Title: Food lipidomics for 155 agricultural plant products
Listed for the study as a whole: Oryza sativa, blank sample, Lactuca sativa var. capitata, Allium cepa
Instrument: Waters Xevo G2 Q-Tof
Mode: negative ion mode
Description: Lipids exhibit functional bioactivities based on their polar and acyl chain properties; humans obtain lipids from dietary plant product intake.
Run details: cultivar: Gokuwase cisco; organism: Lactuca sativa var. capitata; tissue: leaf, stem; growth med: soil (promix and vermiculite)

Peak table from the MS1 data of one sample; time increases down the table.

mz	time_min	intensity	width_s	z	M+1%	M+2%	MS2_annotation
776.544	4.09	2.5e3	7	1	42	-
598.507	4.09	1.4e3	6	-	-	-
978.604	4.09	1.1e3	8	-	-	-
987.628	4.11	7.5e3	10	1	48	21
773.537	4.11	9.1e2	16	-	-	-
787.505	4.13	1.3e3	6	-	-	-
814.549	4.13	9.9e2	17	-	-	-
802.561	4.15	6.2e4	8	1	48	17
797.542	4.15	1.7e4	5	1	49	14
1561.126	4.15	2.0e3	5	-	-	-
661.478	4.17	7.9e2	14	1	24	-
714.508	4.19	5.2e4	7	1	50	13	PE 34:2, C39H74NO8P [M-H]-
1493.064	4.19	5.5e3	6	1	89	52
1472.065	4.19	2.2e3	7	1	72	35
1430.020	4.19	1.9e3	8	1	71	43
1468.038	4.19	9.4e2	4	-	-	-
823.558	4.21	2.8e4	6	1	53	18
1467.065	4.21	9.4e2	8	-	-	-
1466.040	4.23	7.6e2	11	-	-	-
828.577	4.26	1.3e4	11	1	44	-
687.498	4.29	6.1e3	8	1	44	-
740.525	4.29	6.1e3	10	1	51	-	PE 36:3, C41H76NO8P [M-H]-
840.556	4.29	1.8e3	12	1	67	46
749.536	4.31	8.2e3	5	1	37	14	PG 34:0, C40H79O10P [M-H]-
963.628	4.31	4.9e3	5	-	-	-
745.507	4.31	1.1e3	10	1	46	-
965.630	4.31	9.0e2	4	-	-	-
178.843	4.34	2.6e3	7	-	-	-
792.535	4.34	1.4e3	6	1	46	28
713.513	4.35	4.6e3	8	-	-	-
766.538	4.35	2.6e3	6	1	56	18
816.553	4.37	4.2e3	9	1	53	-
789.528	4.37	3.9e3	5	1	55	41
854.591	4.37	1.4e3	7	-	-	-
728.524	4.38	9.3e2	6	1	29	-
1468.085	4.38	7.8e2	2	1	49	-
799.558	4.39	1.7e4	4	1	53	19
832.615	4.39	6.9e2	3	-	-	-
989.640	4.42	4.8e3	5	1	59	30
951.510	4.46	3.5e5	6	1	74	44
965.526	4.46	7.7e3	6	1	87	-
825.571	4.46	6.3e3	5	-	-	-
968.508	4.46	4.3e3	10	1	53	-
952.669	4.46	2.2e3	5	-	-	-
1096.380	4.46	8.6e2	7	-	-	-
1004.478	4.46	7.5e2	8	-	-	-
995.538	4.48	2.0e3	8	1	77	39
942.484	4.50	1.6e3	7	1	77	-
1057.570	4.50	1.3e3	7	-	-	-
197.809	4.50	1.2e3	6	-	-	-
1001.531	4.50	8.6e2	8	1	82	-
990.527	4.52	2.0e3	7	-	-	-
970.501	4.52	1.6e3	7	-	-	-
992.523	4.52	1.0e3	5	1	62	-
989.537	4.53	1.5e3	10	-	-	-
804.573	4.55	6.5e3	14	1	52	14
946.672	4.55	8.7e2	6	-	-	-
842.568	4.55	8.1e2	4	1	41	-
685.487	4.55	7.5e2	6	-	-	-
815.534	4.55	7.2e2	8	-	-	-
1011.530	4.56	8.5e3	5	1	65	41
947.675	4.56	8.6e2	6	-	-	-
475.382	4.59	1.7e3	4	-	-	-
851.595	4.59	9.5e2	5	-	-	-
742.538	4.60	5.0e3	5	1	51	19
830.588	4.62	9.5e3	8	1	48	19	PC 36:2, C44H84NO8P [M+HCOO]-
768.549	4.65	1.9e3	6	1	47	-
581.524	4.66	2.0e3	4	-	-	-
814.549	4.66	7.9e2	5	-	-	-
367.359	4.67	4.3e3	4	1	35	-
801.570	4.67	2.8e3	3	-	-	-
802.563	4.67	2.7e3	11	-	-	-
791.542	4.67	1.1e3	3	-	-	-
582.537	4.67	9.7e2	4	-	-	-
715.522	4.67	7.2e2	8	-	-	-
1274.869	4.71	1.1e3	4	-	-	-
687.553	4.71	7.4e2	3	-	-	-
197.809	4.71	7.1e2	6	-	-	-
951.507	4.72	5.4e4	6	1	76	42
990.526	4.72	1.8e3	5	1	82	-
989.529	4.72	1.5e3	5	-	-	-
942.480	4.72	1.4e3	5	1	73	49
966.532	4.72	1.1e3	3	-	-	-
968.496	4.73	3.5e3	7	1	66	39
941.479	4.73	1.5e3	6	-	-	-
965.518	4.73	1.0e3	7	-	-	-
860.643	4.80	1.5e4	5	1	53	22	C47H90NO12-
814.637	4.80	6.9e3	6	1	54	14
741.542	4.80	1.1e3	8	-	-	-
898.659	4.80	7.5e2	6	-	-	-
900.650	4.80	6.9e2	6	-	-	-
840.650	4.82	1.7e3	4	1	46	-
912.608	4.82	1.7e3	7	1	75	28
928.643	4.82	1.0e3	7	1	81	-
850.615	4.84	8.5e3	7	1	42	37	C46H89ClNO10-
877.633	4.84	5.8e3	6	1	58	25
886.658	4.84	3.1e3	5	1	45	-
180.841	4.84	1.4e3	10	-	-	-
994.490	4.84	7.4e2	6	-	-	-
671.465	4.84	6.9e2	5	-	-	-
